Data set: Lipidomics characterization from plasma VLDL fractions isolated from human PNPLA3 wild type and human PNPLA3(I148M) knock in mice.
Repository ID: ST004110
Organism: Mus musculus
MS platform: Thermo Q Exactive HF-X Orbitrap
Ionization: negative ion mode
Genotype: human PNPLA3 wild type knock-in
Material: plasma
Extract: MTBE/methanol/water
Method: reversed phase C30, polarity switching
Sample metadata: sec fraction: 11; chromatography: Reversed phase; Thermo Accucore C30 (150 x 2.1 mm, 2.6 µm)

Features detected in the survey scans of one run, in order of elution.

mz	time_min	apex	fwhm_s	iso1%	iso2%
613.567	21.16	1.0e5	23	-	-
570.517	21.16	9.9e4	22	-	-
514.894	21.16	9.1e4	18	-	-
266.075	21.16	8.9e4	7	-	-
317.951	21.16	7.5e4	6	-	-
507.877	21.16	5.8e4	10	-	-
278.111	21.17	1.5e5	17	-	-
396.892	21.17	1.4e5	13	-	-
341.108	21.17	1.0e5	17	-	-
584.841	21.17	9.9e4	34	-	-
262.075	21.17	9.5e4	18	-	-
557.835	21.17	8.9e4	7	-	-
807.781	21.17	7.1e4	18	-	-
238.008	21.17	6.1e4	16	-	-
466.945	21.19	1.3e5	18	-	-
285.967	21.19	1.3e5	11	-	-
331.113	21.19	9.0e4	53	-	-
863.844	21.19	8.6e4	30	-	-
548.883	21.19	8.3e4	29	-	-
237.088	21.19	8.0e4	16	-	-
517.922	21.19	7.2e4	9	-	-
470.939	21.20	2.2e5	17	-	-
852.965	21.20	1.4e5	18	-	-
264.934	21.20	1.2e5	55	-	-
386.130	21.20	1.2e5	84	-	-
384.084	21.20	1.1e5	11	-	-
208.073	21.20	9.0e4	21	-	-
357.077	21.20	9.0e4	5	-	-
542.855	21.20	8.9e4	46	-	-
276.104	21.20	8.8e4	24	-	-
505.904	21.20	7.9e4	14	-	-
504.879	21.20	7.8e4	14	-	-
510.498	21.20	7.4e4	17	-	-
291.087	21.20	6.7e4	9	-	-
540.859	21.22	1.9e5	16	-	-
346.998	21.22	1.3e5	10	-	-
492.856	21.22	1.2e5	18	-	-
529.472	21.22	1.2e5	37	-	-
556.872	21.22	1.1e5	45	-	-
358.086	21.22	1.1e5	210	-	-
